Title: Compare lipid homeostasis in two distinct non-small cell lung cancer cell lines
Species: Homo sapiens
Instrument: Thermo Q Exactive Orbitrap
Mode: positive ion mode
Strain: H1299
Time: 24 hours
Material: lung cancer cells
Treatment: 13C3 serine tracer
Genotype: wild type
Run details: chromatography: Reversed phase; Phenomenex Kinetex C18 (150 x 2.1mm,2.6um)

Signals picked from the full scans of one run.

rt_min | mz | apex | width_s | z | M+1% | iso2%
13.83 | 1622.208 | 2.0e6 | 9 | 1 | 86 | -
13.83 | 836.616 | 9.6e7 | 11 | 1 | 52 | 16
13.83 | 738.543 | 5.1e6 | 6 | 1 | 51 | -
13.84 | 860.617 | 8.2e6 | 6 | 1 | 57 | -
13.84 | 771.609 | 6.5e6 | 6 | - | - | -
13.84 | 790.535 | 4.8e6 | 6 | 1 | 63 | 48
13.84 | 832.583 | 4.0e6 | 6 | 1 | 54 | -
13.85 | 718.575 | 3.8e7 | 6 | 1 | 43 | 6
13.87 | 770.605 | 1.2e7 | 7 | - | - | -
13.87 | 669.437 | 2.2e6 | 6 | 2 | 69 | -
13.89 | 537.535 | 8.0e6 | 5 | 1 | 35 | 7
13.89 | 824.616 | 4.8e6 | 7 | 1 | 52 | 14
13.89 | 886.632 | 4.3e6 | 7 | 1 | 65 | 18
13.90 | 878.817 | 4.0e6 | 25 | - | - | -
13.90 | 858.599 | 2.5e6 | 11 | 1 | 59 | -
13.90 | 794.570 | 1.3e7 | 6 | 1 | 59 | -
13.91 | 550.628 | 4.5e6 | 10 | 1 | 39 | -
13.91 | 782.606 | 1.9e6 | 8 | 1 | 59 | -
13.92 | 720.590 | 9.8e7 | 6 | 1 | 45 | 11
13.92 | 738.624 | 5.2e6 | 6 | 1 | 45 | 14
13.92 | 742.572 | 3.1e6 | 6 | 1 | 44 | -
13.93 | 737.585 | 3.4e7 | 5 | 1 | 43 | 11
13.93 | 796.577 | 9.1e6 | 7 | 1 | 41 | 8
13.94 | 732.554 | 1.0e7 | 6 | 1 | 60 | 60
13.94 | 820.585 | 4.6e6 | 7 | 1 | 57 | 52
13.96 | 774.601 | 1.1e8 | 7 | 1 | 47 | 12
13.96 | 779.632 | 9.2e7 | 6 | 1 | 50 | 13
13.97 | 862.632 | 6.2e7 | 7 | 1 | 56 | 16
13.97 | 702.543 | 3.8e7 | 6 | 1 | 44 | 13
13.97 | 575.540 | 5.8e6 | 5 | 1 | 44 | 9
13.97 | 778.626 | 3.5e6 | 6 | - | - | -
13.97 | 884.614 | 2.8e6 | 6 | 1 | 47 | -
13.97 | 744.591 | 7.2e7 | 6 | 1 | 47 | -
13.97 | 540.503 | 7.8e6 | 5 | 1 | 36 | 8
13.98 | 684.203 | 8.0e6 | 5 | 1 | 54 | 39
14.00 | 829.648 | 2.8e7 | 6 | 1 | 56 | 15
14.00 | 754.565 | 7.0e6 | 5 | 1 | 26 | 5
14.00 | 766.573 | 2.5e6 | 7 | 1 | 45 | -
14.03 | 758.569 | 4.8e6 | 8 | 1 | 48 | -
14.04 | 764.640 | 8.2e6 | 6 | 1 | 51 | 12
14.04 | 768.588 | 8.0e6 | 6 | 1 | 46 | -
14.04 | 746.606 | 2.0e8 | 7 | 1 | 47 | 12
14.05 | 800.616 | 5.8e7 | 7 | 1 | 51 | 13
14.05 | 770.570 | 1.6e7 | 6 | 1 | 63 | 83
14.06 | 776.559 | 4.5e7 | 6 | 1 | 52 | -
14.06 | 680.480 | 5.2e6 | 6 | - | - | -
14.06 | 798.541 | 2.9e6 | 5 | 1 | 49 | -
14.06 | 732.590 | 1.9e6 | 6 | 1 | 58 | -
14.07 | 663.454 | 1.2e8 | 6 | 1 | 47 | 11
14.07 | 685.435 | 2.9e6 | 5 | 1 | 54 | -
14.07 | 548.540 | 2.1e6 | 5 | 1 | 49 | -
14.08 | 812.616 | 7.4e7 | 15 | 1 | 52 | 14
14.08 | 728.559 | 1.1e7 | 6 | 1 | 45 | 12
14.08 | 759.637 | 3.4e6 | 5 | 1 | 45 | 17
14.08 | 912.648 | 2.5e6 | 10 | 1 | 58 | 22
14.09 | 818.606 | 7.1e6 | 6 | 1 | 56 | -
14.09 | 681.484 | 2.2e6 | 6 | - | - | -
14.10 | 770.606 | 1.6e7 | 8 | 1 | 48 | -
14.10 | 1134.788 | 7.4e6 | 6 | 1 | 81 | 66
14.10 | 794.571 | 5.2e6 | 5 | 1 | 64 | -
14.11 | 796.738 | 4.6e6 | 14 | - | - | -
14.11 | 720.555 | 2.4e6 | 5 | 1 | 44 | 46
14.11 | 849.632 | 2.0e6 | 13 | - | - | -
14.11 | 846.621 | 1.8e6 | 12 | - | - | -
14.13 | 734.606 | 1.8e6 | 5 | 1 | 46 | 11
14.14 | 752.559 | 8.8e7 | 6 | 1 | 50 | 16
14.14 | 558.509 | 3.3e6 | 5 | 1 | 41 | 9
14.15 | 762.601 | 1.1e8 | 6 | 1 | 48 | 13
14.15 | 778.574 | 3.2e7 | 8 | 1 | 53 | 18
14.15 | 794.709 | 3.0e7 | 6 | 1 | 49 | 11
14.15 | 794.606 | 2.4e7 | 6 | 1 | 52 | -
14.15 | 523.472 | 6.0e6 | 6 | 1 | 41 | 7
14.15 | 785.653 | 5.4e6 | 9 | 1 | 52 | 20
14.15 | 774.541 | 5.0e6 | 6 | 1 | 51 | -
14.15 | 888.648 | 4.1e6 | 8 | 1 | 51 | 24
14.15 | 797.742 | 2.6e6 | 14 | - | - | -
14.15 | 800.557 | 2.0e6 | 6 | 1 | 50 | -
14.16 | 784.583 | 4.6e6 | 6 | 1 | 47 | -
14.17 | 581.599 | 1.2e7 | 5 | 1 | 42 | 8
14.17 | 599.610 | 1.1e7 | 5 | 1 | 38 | 7
14.18 | 772.621 | 2.3e7 | 7 | 1 | 49 | 12
14.18 | 820.621 | 1.8e7 | 6 | 1 | 50 | -
14.18 | 875.648 | 2.4e6 | 18 | - | - | -
14.19 | 850.633 | 2.7e6 | 16 | - | - | -
14.19 | 515.413 | 1.9e6 | 4 | 1 | 30 | -
14.20 | 838.632 | 5.5e7 | 6 | 1 | 51 | 15
14.20 | 860.614 | 2.0e6 | 6 | 1 | 63 | -
14.23 | 734.615 | 7.4e6 | 4 | 1 | 50 | 9
14.23 | 555.534 | 2.0e6 | 5 | 1 | 41 | -
14.24 | 768.552 | 6.3e6 | 7 | 1 | 63 | 37
14.24 | 605.550 | 5.0e6 | 6 | 1 | 40 | 9
14.24 | 826.631 | 2.8e6 | 16 | 1 | 58 | 15
14.24 | 746.570 | 1.3e8 | 6 | 1 | 54 | 60
14.24 | 796.620 | 2.1e7 | 6 | 1 | 50 | 14
14.24 | 804.589 | 5.4e6 | 6 | 1 | 47 | 20
14.24 | 808.665 | 2.5e6 | 6 | 1 | 66 | -
14.25 | 822.637 | 3.3e7 | 7 | 1 | 53 | 14
14.25 | 1534.177 | 1.9e6 | 5 | 1 | 107 | 93
14.28 | 788.617 | 6.5e8 | 7 | 1 | 49 | 14
14.28 | 810.598 | 2.3e7 | 8 | 1 | 45 | -
14.28 | 796.584 | 1.4e7 | 6 | 1 | 55 | 39
14.28 | 584.525 | 1.1e7 | 6 | 1 | 38 | 9
14.28 | 1576.226 | 7.0e6 | 5 | 1 | 116 | 58
14.28 | 846.639 | 1.9e6 | 7 | 1 | 58 | -
14.30 | 549.487 | 1.0e7 | 6 | 1 | 34 | 8
14.30 | 758.606 | 2.5e6 | 14 | 1 | 45 | -
14.31 | 946.719 | 3.1e6 | 5 | 1 | 63 | 44
14.31 | 811.668 | 1.2e7 | 7 | 1 | 55 | 26
14.34 | 772.586 | 1.2e7 | 6 | 1 | 54 | 31
14.36 | 972.735 | 1.5e7 | 6 | 1 | 74 | 68
14.36 | 848.653 | 5.0e6 | 7 | 1 | 64 | 18
14.36 | 670.445 | 3.1e6 | 6 | 2 | 87 | -
14.36 | 776.617 | 2.7e6 | 5 | 1 | 38 | 16
14.36 | 954.724 | 2.5e6 | 5 | 1 | 61 | 67
14.36 | 994.717 | 2.0e6 | 7 | 1 | 71 | 79
14.37 | 814.632 | 1.9e8 | 7 | 1 | 53 | 15
14.37 | 658.540 | 2.8e6 | 6 | 1 | 44 | 10
14.37 | 920.852 | 2.1e6 | 26 | - | - | -
14.39 | 836.614 | 1.0e7 | 8 | 1 | 50 | -
14.40 | 754.575 | 7.6e6 | 7 | 1 | 44 | 15
14.40 | 760.621 | 3.6e6 | 8 | 1 | 51 | 13
14.42 | 919.849 | 3.1e6 | 28 | - | - | -
14.43 | 610.540 | 1.6e7 | 6 | 1 | 38 | 9
14.43 | 575.503 | 9.5e6 | 6 | 1 | 41 | 8
14.43 | 822.601 | 5.6e6 | 9 | 1 | 58 | -
14.43 | 776.625 | 2.3e6 | 4 | 1 | 46 | -
14.43 | 615.496 | 2.1e6 | 6 | 1 | 40 | -
14.45 | 824.607 | 2.8e6 | 10 | 1 | 44 | -
14.45 | 914.664 | 2.3e6 | 7 | 1 | 62 | 21
14.47 | 704.559 | 2.0e6 | 6 | 1 | 40 | 21
14.49 | 864.648 | 3.2e7 | 16 | 1 | 55 | 15
14.50 | 799.669 | 5.0e6 | 6 | 1 | 50 | 28
14.50 | 902.889 | 2.7e6 | 29 | - | - | -
14.50 | 886.630 | 2.3e6 | 10 | 1 | 53 | -
14.51 | 891.852 | 9.6e6 | 34 | - | - | -
14.51 | 887.839 | 7.7e6 | 36 | 1 | 88 | -
14.51 | 899.879 | 4.2e6 | 30 | 1 | 70 | -
14.51 | 684.556 | 2.5e6 | 6 | 1 | 42 | 13
14.51 | 904.895 | 2.4e6 | 29 | - | - | -
14.52 | 758.222 | 5.3e6 | 5 | 1 | 62 | 47
14.52 | 895.865 | 4.8e6 | 30 | 1 | 67 | 86
14.52 | 780.590 | 2.1e7 | 11 | 1 | 51 | 17
14.52 | 802.573 | 2.7e6 | 10 | 1 | 47 | -
14.52 | 905.899 | 2.6e6 | 28 | 1 | 63 | -
14.53 | 890.849 | 7.1e6 | 34 | - | - | -
14.53 | 881.818 | 7.0e6 | 35 | - | - | -
14.53 | 798.637 | 6.0e6 | 7 | 1 | 56 | 15
14.53 | 885.832 | 5.0e6 | 35 | - | - | -
14.53 | 901.885 | 3.9e6 | 30 | - | - | -
14.53 | 884.829 | 3.3e6 | 36 | - | - | -
14.54 | 892.855 | 6.1e6 | 30 | - | - | -
14.54 | 898.875 | 3.0e6 | 31 | - | - | -
14.55 | 890.664 | 1.4e7 | 7 | 1 | 53 | 16
14.55 | 893.859 | 7.0e6 | 30 | 1 | 65 | -
14.55 | 886.835 | 5.0e6 | 34 | - | - | -
14.55 | 747.609 | 2.8e6 | 7 | - | - | -
14.56 | 880.815 | 8.3e6 | 35 | - | - | -
14.56 | 903.892 | 3.3e6 | 29 | - | - | -
14.57 | 889.845 | 1.0e7 | 34 | - | - | -
14.57 | 840.648 | 9.6e6 | 11 | 1 | 52 | 15
14.57 | 882.822 | 4.0e6 | 34 | - | - | -
14.58 | 565.567 | 2.5e7 | 6 | 1 | 41 | 7
14.59 | 730.575 | 1.8e7 | 6 | 1 | 45 | 15
14.59 | 660.556 | 2.6e6 | 6 | 1 | 46 | 14
14.60 | 802.632 | 1.1e7 | 9 | 1 | 50 | -
14.60 | 883.825 | 3.5e6 | 36 | - | - | -
14.62 | 598.540 | 1.9e6 | 6 | 1 | 41 | 10
14.63 | 748.622 | 4.0e7 | 7 | 1 | 46 | 12
14.63 | 603.572 | 2.0e7 | 5 | 1 | 40 | 8
14.63 | 608.527 | 3.1e6 | 6 | 1 | 38 | -
14.64 | 568.535 | 2.0e7 | 5 | 1 | 34 | 7
14.64 | 1136.804 | 8.4e6 | 6 | 1 | 73 | 48
14.64 | 1158.786 | 2.5e6 | 6 | 1 | 71 | 50
14.64 | 636.556 | 2.3e6 | 11 | 1 | 38 | 11
14.64 | 770.604 | 2.1e6 | 7 | 1 | 49 | -
14.65 | 772.622 | 1.5e7 | 7 | 1 | 51 | 8
14.65 | 766.656 | 2.0e6 | 5 | - | - | -
14.65 | 784.666 | 5.7e6 | 6 | 1 | 59 | 67
14.67 | 824.653 | 2.4e7 | 7 | 1 | 53 | 14
14.68 | 874.654 | 2.4e6 | 18 | - | - | -
14.69 | 804.591 | 2.3e6 | 6 | 1 | 47 | -
14.69 | 698.255 | 2.2e6 | 6 | 1 | 55 | 40
14.69 | 756.591 | 1.8e6 | 11 | 1 | 47 | 20
14.70 | 877.664 | 2.8e6 | 19 | 1 | 64 | -
14.72 | 876.802 | 2.4e7 | 37 | 1 | 63 | 30
14.72 | 810.682 | 2.4e7 | 5 | 1 | 76 | 101
14.72 | 879.812 | 1.5e7 | 35 | - | - | -
14.72 | 792.671 | 9.3e6 | 5 | 1 | 69 | 95
14.72 | 828.648 | 5.5e6 | 7 | 1 | 53 | 15
14.72 | 832.664 | 5.0e6 | 6 | 1 | 72 | 89
14.76 | 774.638 | 2.2e7 | 8 | 1 | 48 | 12
14.76 | 822.755 | 1.0e7 | 6 | 1 | 54 | -
14.78 | 787.669 | 1.5e7 | 7 | 1 | 49 | 25
14.78 | 806.607 | 1.5e7 | 6 | 1 | 53 | 19
14.81 | 824.617 | 2.8e6 | 6 | 1 | 61 | 36
14.82 | 627.642 | 2.6e7 | 5 | 1 | 46 | 9
14.82 | 609.631 | 2.6e7 | 6 | 1 | 43 | 9
14.82 | 823.744 | 1.7e7 | 5 | 1 | 26 | 5
14.82 | 835.666 | 4.4e6 | 7 | 1 | 64 | 57
14.82 | 649.623 | 2.9e6 | 6 | 1 | 44 | 12
14.82 | 626.635 | 2.1e6 | 5 | - | - | -
14.82 | 608.625 | 2.0e6 | 5 | - | - | -
14.84 | 813.685 | 6.6e7 | 7 | 1 | 63 | 61
14.84 | 822.751 | 4.8e7 | 21 | - | - | -
14.84 | 844.723 | 2.7e6 | 7 | 1 | 52 | 14
14.85 | 586.541 | 1.5e7 | 5 | 1 | 37 | 8
14.85 | 790.633 | 4.1e6 | 8 | - | - | -
14.86 | 591.496 | 3.1e6 | 6 | 1 | 41 | 10
14.87 | 551.504 | 2.2e7 | 6 | 1 | 39 | -
14.87 | 848.653 | 4.1e6 | 7 | 1 | 57 | -
14.87 | 791.636 | 1.9e6 | 8 | 1 | 28 | -
14.89 | 774.601 | 3.3e6 | 7 | 1 | 53 | 36
14.90 | 866.664 | 1.2e7 | 10 | 1 | 54 | 15
14.93 | 800.654 | 2.3e6 | 14 | 1 | 57 | 17
14.94 | 974.751 | 2.0e7 | 6 | 1 | 66 | 51
14.94 | 996.733 | 4.7e6 | 6 | 1 | 59 | 49
14.94 | 956.740 | 2.7e6 | 6 | 1 | 72 | 49
14.98 | 816.648 | 2.6e7 | 9 | 1 | 49 | 12
14.98 | 892.679 | 8.0e6 | 8 | 1 | 52 | 15
14.98 | 850.669 | 5.3e6 | 11 | 1 | 48 | 16
14.98 | 800.617 | 2.9e6 | 7 | 1 | 57 | 63
14.99 | 612.556 | 6.4e7 | 6 | 1 | 42 | 10
14.99 | 595.530 | 4.7e6 | 6 | 1 | 40 | 8
14.99 | 627.535 | 2.5e6 | 5 | 1 | 38 | 9
15.00 | 577.519 | 5.2e7 | 6 | 1 | 41 | 8
15.00 | 617.511 | 1.2e7 | 7 | 1 | 41 | 9
15.00 | 798.682 | 2.6e6 | 6 | 1 | 52 | 64
15.03 | 646.613 | 3.7e6 | 6 | 1 | 52 | 16
15.03 | 628.603 | 3.5e6 | 6 | 1 | 48 | 18
15.06 | 823.758 | 2.2e7 | 17 | 1 | 29 | 6
15.06 | 827.710 | 2.7e6 | 17 | 1 | 52 | -
15.06 | 832.241 | 2.6e6 | 6 | 1 | 78 | 56
15.09 | 842.664 | 2.2e7 | 8 | 1 | 51 | 14
15.10 | 824.617 | 2.2e6 | 5 | 1 | 54 | 51
15.10 | 864.646 | 2.0e6 | 8 | 1 | 56 | -
15.13 | 655.603 | 3.5e7 | 6 | 1 | 43 | 10
15.13 | 660.558 | 6.3e6 | 6 | 1 | 43 | -
15.13 | 644.561 | 2.9e6 | 6 | 1 | 43 | 11
15.13 | 638.573 | 3.7e7 | 7 | 1 | 43 | 8
15.13 | 620.566 | 4.9e6 | 5 | 1 | 42 | 10
15.16 | 643.527 | 5.3e6 | 7 | 1 | 41 | 8
15.17 | 603.535 | 1.5e7 | 7 | 1 | 45 | 9
15.17 | 801.685 | 3.9e6 | 7 | 1 | 54 | 30
15.17 | 850.633 | 2.8e6 | 6 | 1 | 66 | 83
15.20 | 808.622 | 7.7e6 | 6 | 1 | 54 | 18
15.21 | 662.572 | 2.2e6 | 5 | 1 | 45 | 11
15.24 | 688.588 | 3.9e6 | 7 | 1 | 43 | 11
15.25 | 629.551 | 2.2e6 | 5 | 1 | 45 | 10
15.27 | 892.680 | 4.3e6 | 8 | 1 | 60 | 15
15.27 | 758.607 | 3.0e6 | 8 | 1 | 44 | 16
15.29 | 772.274 | 1.8e6 | 5 | 1 | 66 | 47
15.34 | 868.680 | 3.5e6 | 15 | 1 | 58 | -
15.37 | 593.598 | 1.8e7 | 6 | 1 | 42 | 8
15.38 | 812.698 | 3.3e7 | 6 | 1 | 67 | 75
15.38 | 794.687 | 1.3e7 | 6 | 1 | 64 | 73
15.38 | 834.680 | 8.3e6 | 6 | 1 | 68 | 80
15.38 | 626.572 | 2.0e6 | 7 | 1 | 43 | 10
15.39 | 615.580 | 1.9e6 | 6 | 1 | 36 | -
15.41 | 631.603 | 3.2e7 | 6 | 1 | 42 | 9
15.41 | 636.558 | 7.0e6 | 6 | 1 | 38 | -
15.41 | 776.653 | 4.2e6 | 8 | 1 | 47 | 12
15.41 | 614.577 | 1.9e6 | 5 | - | - | -
15.42 | 596.566 | 2.8e7 | 6 | 1 | 42 | 9
15.42 | 681.619 | 1.7e7 | 6 | 1 | 46 | 11
15.42 | 664.592 | 3.2e6 | 6 | 1 | 42 | 10
15.42 | 686.574 | 2.4e6 | 6 | 1 | 48 | -
15.42 | 852.684 | 2.1e6 | 10 | - | - | -
15.49 | 904.832 | 7.7e6 | 55 | - | - | -
15.54 | 802.669 | 4.9e6 | 10 | 1 | 51 | 13
15.54 | 604.603 | 2.3e6 | 6 | 1 | 45 | -
15.55 | 622.613 | 2.0e6 | 6 | 1 | 54 | -
15.57 | 537.524 | 9.4e6 | 6 | 1 | 39 | 7
15.57 | 555.535 | 7.2e6 | 6 | 1 | 40 | 8
15.57 | 577.517 | 2.2e6 | 6 | 1 | 36 | 8
15.58 | 815.701 | 3.2e7 | 7 | 1 | 60 | 46
15.58 | 677.655 | 6.8e6 | 6 | 1 | 41 | -
15.58 | 837.682 | 3.1e6 | 7 | 1 | 58 | 42
15.59 | 655.673 | 4.0e7 | 6 | 1 | 46 | 11
15.59 | 637.662 | 3.4e7 | 6 | 1 | 44 | 10
15.59 | 654.667 | 3.0e6 | 6 | - | - | -
15.59 | 636.656 | 2.6e6 | 6 | - | - | -
15.62 | 650.636 | 1.2e7 | 6 | 1 | 39 | 8
15.62 | 648.629 | 1.2e7 | 6 | - | - | -
15.62 | 630.619 | 1.1e7 | 6 | - | - | -
15.62 | 632.625 | 1.1e7 | 6 | 1 | 37 | 7
15.62 | 649.633 | 8.9e6 | 6 | - | - | -
15.62 | 631.622 | 8.2e6 | 6 | - | - | -
15.62 | 672.617 | 2.2e6 | 6 | 1 | 31 | -
15.63 | 670.611 | 1.9e6 | 6 | - | - | -
15.68 | 614.572 | 8.4e6 | 6 | 1 | 39 | 8
15.68 | 619.527 | 2.3e6 | 6 | 1 | 40 | 9
15.69 | 579.535 | 1.1e7 | 6 | 1 | 40 | -
15.72 | 581.550 | 7.1e6 | 6 | 1 | 40 | 8
15.72 | 563.540 | 5.5e6 | 7 | 1 | 39 | 8
15.73 | 905.829 | 9.9e6 | 47 | 1 | 54 | -
15.73 | 699.678 | 5.1e6 | 16 | - | - | -
15.73 | 917.868 | 3.1e6 | 44 | - | - | -
15.73 | 919.874 | 2.5e6 | 42 | 1 | 60 | 64
15.73 | 916.864 | 2.3e6 | 44 | - | - | -
15.73 | 913.854 | 2.3e6 | 46 | - | - | -
15.75 | 537.524 | 5.0e6 | 6 | 1 | 36 | 8
15.75 | 555.535 | 3.3e6 | 6 | 1 | 36 | 8
15.75 | 828.649 | 2.1e6 | 6 | 1 | 68 | 109
15.75 | 907.834 | 5.3e6 | 44 | - | - | -
15.75 | 700.681 | 2.6e6 | 15 | - | - | -
15.75 | 914.858 | 2.2e6 | 43 | - | - | -
15.76 | 918.871 | 2.0e6 | 46 | - | - | -
15.77 | 844.680 | 7.3e6 | 11 | 1 | 51 | 12
15.78 | 915.861 | 2.9e6 | 46 | - | - | -
15.79 | 853.725 | 4.1e6 | 26 | - | - | -
15.79 | 908.838 | 2.6e6 | 45 | 1 | 75 | -
15.80 | 848.771 | 5.1e7 | 27 | - | - | -
15.80 | 902.818 | 1.0e7 | 44 | 1 | 63 | -
15.84 | 849.774 | 3.1e7 | 27 | 1 | 30 | 7
15.84 | 640.588 | 1.3e7 | 8 | 1 | 44 | 9
15.84 | 645.543 | 3.1e6 | 7 | 1 | 43 | 9
15.84 | 922.786 | 2.6e6 | 23 | 1 | 62 | -
15.84 | 854.729 | 2.3e6 | 26 | - | - | -
15.85 | 605.550 | 9.1e6 | 7 | 1 | 42 | 8
15.86 | 878.700 | 2.2e6 | 9 | 1 | 53 | 16
15.88 | 598.577 | 2.5e6 | 7 | 1 | 35 | 9
15.91 | 852.648 | 3.0e6 | 7 | 1 | 68 | 65
15.95 | 870.695 | 1.5e7 | 10 | 1 | 55 | 16
16.00 | 666.603 | 4.6e6 | 7 | 1 | 43 | 10
16.02 | 657.582 | 2.6e6 | 6 | 1 | 46 | 11
16.02 | 631.566 | 2.0e6 | 7 | 1 | 46 | 10
16.07 | 896.711 | 2.5e6 | 20 | 1 | 53 | 17
16.15 | 920.711 | 4.3e6 | 9 | 1 | 65 | 18
16.22 | 790.694 | 3.4e6 | 11 | - | - | -
16.24 | 785.739 | 3.8e7 | 12 | 1 | 53 | 15
16.28 | 952.834 | 2.3e6 | 33 | - | - | -
16.36 | 804.685 | 1.9e6 | 9 | 1 | 48 | 12
16.42 | 830.700 | 3.7e6 | 12 | - | - | -
16.44 | 831.704 | 1.9e6 | 12 | - | - | -
16.48 | 650.645 | 9.4e6 | 6 | - | - | -
16.48 | 652.651 | 8.7e6 | 6 | 1 | 38 | 8
16.48 | 651.648 | 6.7e6 | 6 | - | - | -
16.48 | 633.637 | 6.3e6 | 6 | - | - | -
16.49 | 632.634 | 8.5e6 | 6 | - | - | -
16.49 | 634.641 | 7.9e6 | 6 | 1 | 40 | 8
16.57 | 874.786 | 2.5e7 | 32 | 1 | 61 | 20
16.57 | 565.556 | 4.2e6 | 6 | 1 | 41 | 8
16.57 | 583.566 | 4.2e6 | 6 | 1 | 42 | 9
16.59 | 830.664 | 3.2e6 | 7 | 1 | 70 | 89
16.64 | 879.741 | 2.3e6 | 31 | - | - | -
16.69 | 642.603 | 1.8e6 | 7 | 1 | 45 | 10
16.70 | 607.566 | 3.4e6 | 7 | 1 | 43 | -
16.71 | 846.695 | 2.0e6 | 10 | - | - | -
16.71 | 864.803 | 1.8e6 | 31 | 1 | 60 | -
16.71 | 898.786 | 1.8e6 | 21 | 1 | 59 | 20
16.77 | 565.556 | 2.2e6 | 6 | 1 | 38 | 8
16.85 | 872.711 | 6.4e6 | 16 | 1 | 54 | 15
16.91 | 898.727 | 1.0e7 | 11 | 1 | 59 | 18
16.95 | 924.802 | 1.9e6 | 23 | - | - | -
17.05 | 842.805 | 1.7e7 | 17 | 1 | 31 | 6
17.09 | 846.757 | 2.7e6 | 17 | 1 | 56 | -
17.10 | 841.802 | 2.9e7 | 17 | - | - | -
17.12 | 922.727 | 1.8e6 | 9 | 1 | 64 | -
17.25 | 725.694 | 3.3e6 | 17 | 1 | 52 | 14
17.34 | 836.771 | 3.7e6 | 23 | 1 | 57 | -
17.50 | 699.596 | 5.8e6 | 7 | 1 | 48 | 8
17.54 | 880.719 | 2.0e6 | 13 | 1 | 64 | -
17.71 | 1427.998 | 2.0e6 | 10 | 1 | 88 | 41
17.80 | 890.818 | 2.2e6 | 38 | - | - | -
17.80 | 1093.891 | 2.0e6 | 289 | - | - | -
17.90 | 794.724 | 2.4e6 | 15 | 1 | 55 | 20
18.07 | 899.776 | 3.9e6 | 12 | 1 | 51 | 21
18.07 | 668.634 | 3.0e6 | 23 | 1 | 48 | 12
18.08 | 900.743 | 4.8e6 | 12 | 1 | 59 | 17
18.08 | 898.772 | 3.7e6 | 12 | - | - | -
18.13 | 862.787 | 6.3e6 | 29 | 1 | 59 | 18
18.13 | 900.802 | 3.3e6 | 41 | - | - | -
18.13 | 673.589 | 2.1e6 | 20 | 1 | 44 | -
18.15 | 926.758 | 2.1e6 | 13 | - | - | -
18.15 | 901.805 | 1.9e6 | 39 | - | - | -
18.28 | 1092.888 | 2.2e6 | 288 | - | - | -
18.48 | 820.740 | 2.8e6 | 17 | 1 | 60 | 23
18.48 | 867.818 | 2.2e7 | 17 | 1 | 59 | 20
18.48 | 872.773 | 2.2e6 | 17 | 1 | 53 | -
18.48 | 823.750 | 2.0e6 | 15 | 1 | 52 | 35
18.48 | 833.783 | 1.9e6 | 16 | 1 | 75 | 91
18.77 | 853.806 | 2.2e6 | 24 | - | - | -
18.81 | 899.775 | 3.2e6 | 13 | 1 | 55 | 23
18.81 | 898.771 | 3.0e6 | 13 | - | - | -
18.81 | 852.802 | 3.0e6 | 24 | - | - | -
18.89 | 824.771 | 1.4e7 | 19 | 1 | 57 | 16
18.94 | 893.834 | 1.6e7 | 18 | 1 | 60 | 20
19.00 | 888.802 | 2.3e6 | 37 | - | - | -
19.17 | 744.666 | 2.2e6 | 20 | - | - | -
19.37 | 882.733 | 3.8e6 | 9 | 1 | 66 | 22
19.44 | 814.773 | 2.1e7 | 14 | - | - | -
19.44 | 714.618 | 1.3e7 | 14 | 1 | 54 | 14
19.44 | 719.573 | 2.0e6 | 14 | 1 | 54 | 14
19.44 | 819.728 | 1.8e6 | 14 | - | - | -
19.47 | 815.776 | 6.2e6 | 14 | - | - | -
19.48 | 813.770 | 3.7e7 | 14 | - | - | -
19.48 | 818.725 | 3.2e6 | 14 | - | - | -
19.64 | 850.786 | 3.9e7 | 16 | 1 | 60 | 19
19.64 | 855.741 | 4.4e6 | 15 | 1 | 55 | 16
19.64 | 878.817 | 2.8e6 | 14 | 1 | 59 | 22
